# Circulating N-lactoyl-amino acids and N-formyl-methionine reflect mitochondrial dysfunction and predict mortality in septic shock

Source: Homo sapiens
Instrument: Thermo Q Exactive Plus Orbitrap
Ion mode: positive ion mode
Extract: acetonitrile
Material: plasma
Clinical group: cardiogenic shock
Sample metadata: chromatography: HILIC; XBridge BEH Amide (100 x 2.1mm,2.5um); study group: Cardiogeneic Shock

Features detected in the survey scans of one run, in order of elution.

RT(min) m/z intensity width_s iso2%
3.79 311.149 5.9e5 5 -
3.79 488.298 4.7e5 7 -
3.79 286.140 4.6e5 7 -
3.79 254.220 4.6e5 6 -
3.79 107.086 4.3e5 5 -
3.79 407.120 3.6e5 11 -
3.79 244.066 3.0e5 7 -
3.79 511.374 3.0e5 6 -
3.79 329.160 2.3e5 5 -
3.79 301.118 2.2e5 13 -
3.79 392.228 2.0e5 5 -
3.79 256.224 1.9e5 7 -
3.79 184.061 1.9e5 4 -
3.79 269.059 1.8e5 7 -
3.79 99.055 1.7e5 128 -
3.79 93.070 1.5e5 5 -
3.79 95.086 1.4e5 6 -
3.79 629.398 1.1e5 7 -
3.79 504.272 9.4e4 6 -
3.79 137.133 9.2e4 5 -
3.79 633.256 9.1e4 6 -
3.79 270.155 9.0e4 7 -
3.79 141.018 8.7e4 5 -
3.79 393.222 8.0e4 9 -
3.79 253.128 7.1e4 6 -
3.79 134.060 6.3e4 6 -
3.79 265.143 6.3e4 10 -
3.79 105.070 6.2e4 6 -
3.79 188.092 6.2e4 31 -
3.79 638.205 5.4e4 9 -
3.79 611.989 5.1e4 12 -
3.79 542.180 5.1e4 10 -
3.79 594.178 5.1e4 14 -
3.79 585.573 4.7e4 7 -
3.81 299.139 3.7e5 11 -
3.81 85.028 3.3e5 7 -
3.81 369.152 3.1e5 6 -
3.81 337.143 2.7e5 10 -
3.81 510.280 1.2e5 7 -
3.81 277.209 1.1e5 7 -
3.81 408.180 1.1e5 10 -
3.81 180.087 9.2e4 9 -
3.81 221.092 8.8e4 9 -
3.81 187.097 8.3e4 9 -
3.81 145.050 8.3e4 9 -
3.81 189.069 7.9e4 7 -
3.81 243.070 7.8e4 5 -
3.81 157.076 7.8e4 6 -
3.81 620.794 7.6e4 7 -
3.81 97.029 6.3e4 6 -
3.81 254.824 6.1e4 15 -
3.81 239.106 6.1e4 15 -
3.81 611.588 5.8e4 11 -
3.81 155.070 5.6e4 32 -
3.81 226.107 5.5e4 22 -
3.81 175.108 5.4e4 7 -
3.81 136.062 4.9e4 37 -
3.81 629.198 4.8e4 11 -
3.81 284.116 4.5e4 13 -
3.81 638.605 4.5e4 5 -
3.81 290.106 4.4e4 9 -
3.81 258.818 4.1e4 11 -
3.81 673.425 4.0e4 16 -
3.83 146.118 1.1e6 7 -
3.83 100.112 6.4e5 9 -
3.83 431.097 4.0e5 5 -
3.83 104.071 3.0e5 61 -
3.83 316.087 2.7e5 7 -
3.83 212.113 2.1e5 6 -
3.83 231.134 1.8e5 5 -
3.83 274.119 1.6e5 4 -
3.83 203.082 1.4e5 10 -
3.83 229.118 9.5e4 5 -
3.83 256.821 7.7e4 14 -
3.83 156.077 7.4e4 15 -
3.83 315.090 6.8e4 6 -
3.83 112.896 6.2e4 15 -
3.83 647.009 6.1e4 12 -
3.83 183.113 4.7e4 5 -
3.83 655.815 4.6e4 10 -
3.83 620.392 4.5e4 20 -
3.83 314.779 4.4e4 13 -
3.83 264.054 4.4e4 5 -
3.83 720.019 4.3e4 32 -
3.83 147.027 4.1e4 5 -
3.83 568.239 4.1e4 6 -
3.83 250.988 4.1e4 7 -
3.83 383.147 4.0e4 6 -
3.85 137.046 5.9e5 6 -
3.85 100.022 3.4e5 7 -
3.85 162.055 2.9e5 5 -
3.85 300.057 2.2e5 5 -
3.85 167.045 1.7e5 5 -
3.85 249.021 1.5e5 5 -
3.85 269.139 1.5e5 4 -
3.85 298.115 1.5e5 6 -
3.85 251.076 1.4e5 7 -
3.85 287.100 1.3e5 12 -
3.85 89.035 1.2e5 15 -
3.85 269.088 1.2e5 5 -
3.85 321.042 8.4e4 5 -
3.85 162.022 7.8e4 4 -
3.85 343.006 7.4e4 9 -
3.85 450.176 7.4e4 6 -
3.85 524.370 7.0e4 9 -
3.85 345.003 5.3e4 7 -
3.85 241.056 4.8e4 7 -
3.88 271.075 1.0e6 5 -
3.88 217.069 5.7e5 8 -
3.88 292.970 2.3e5 5 -
3.88 125.071 1.9e5 34 -
3.88 257.104 1.8e5 5 -
3.88 291.069 1.4e5 5 -
3.88 263.139 8.7e4 8 -
3.88 206.118 8.1e4 8 -
3.88 140.904 6.4e4 14 -
3.88 223.089 6.2e4 6 -
3.90 80.948 7.6e5 15 -
3.90 82.945 2.9e5 16 -
3.90 96.922 2.0e5 15 -
3.90 171.063 1.6e5 5 -
3.90 173.129 1.2e5 13 -
3.90 196.865 1.1e5 14 -
3.90 138.907 1.0e5 13 -
3.90 148.097 1.0e5 4 -
3.90 98.919 6.5e4 15 -
3.90 258.097 6.3e4 5 -
3.90 172.072 4.0e4 18 -
3.92 388.114 6.9e5 5 -
3.92 134.027 2.2e5 6 -
3.92 263.103 1.8e5 6 -
3.92 212.082 1.7e5 6 -
3.92 162.058 1.7e5 9 -
3.92 198.862 1.1e5 14 -
3.92 219.084 9.8e4 6 -
3.92 88.022 8.1e4 8 -
3.92 285.085 7.9e4 5 -
3.92 571.530 4.8e4 15 -
3.94 224.128 2.1e5 8 -
3.94 294.957 4.9e4 6 -
3.94 313.101 4.5e4 9 -
3.96 243.088 7.8e5 5 -
3.96 174.998 1.2e5 16 -
3.96 281.113 1.1e5 5 -
3.96 301.141 9.1e4 5 -
3.96 303.095 7.7e4 6 -
3.96 129.102 4.2e4 35 -
3.98 302.196 4.6e5 6 -
3.98 104.992 2.9e5 15 -
3.98 196.097 2.1e5 8 -
3.98 158.021 1.2e5 5 -
3.98 159.027 1.2e5 5 -
3.98 227.053 8.2e4 5 -
3.98 107.967 6.3e4 6 -
3.98 179.070 6.2e4 6 -
3.98 113.029 6.2e4 5 -
4.00 189.074 9.7e5 8 -
4.00 307.020 2.0e5 6 -
4.00 160.133 8.6e4 9 -
4.00 251.128 8.5e4 5 -
4.00 128.954 7.0e4 5 -
4.00 195.088 4.9e4 9 -
4.02 244.154 3.9e5 7 -
4.02 73.076 1.4e5 15 -
4.02 183.069 1.2e5 12 -
4.02 205.051 7.4e4 6 -
4.02 176.038 7.3e4 8 -
4.04 265.035 2.8e5 6 -
4.04 180.102 1.8e5 8 -
4.04 158.083 1.2e5 12 -
4.04 185.165 1.2e5 12 -
4.04 190.098 1.1e5 13 -
4.04 212.103 1.1e5 7 -
4.04 225.124 8.3e4 6 -
4.04 564.193 5.8e4 10 -
4.04 395.196 4.4e4 5 -
4.06 539.333 1.2e6 5 -
4.06 431.169 1.0e6 6 -
4.06 206.095 9.1e5 6 -
4.06 170.060 7.2e5 6 -
4.06 503.262 5.8e5 6 -
4.06 498.306 5.5e5 5 -
4.06 475.133 5.1e5 7 -
4.06 157.076 4.8e5 7 -
4.06 117.057 4.3e5 6 -
4.06 143.073 4.1e5 7 -
4.06 685.369 3.7e5 5 -
4.06 189.068 3.5e5 5 -
4.06 679.222 3.2e5 6 -
4.06 701.204 3.2e5 6 -
4.06 142.065 2.8e5 6 -
4.06 481.279 2.4e5 7 -
4.06 338.150 2.2e5 6 -
4.06 519.236 1.9e5 5 -
4.06 453.151 1.9e5 6 -
4.06 462.197 1.7e5 6 -
4.06 145.032 1.6e5 4 -
4.06 228.076 1.6e5 7 -
4.06 380.256 1.5e5 17 -
4.06 219.076 1.5e5 8 -
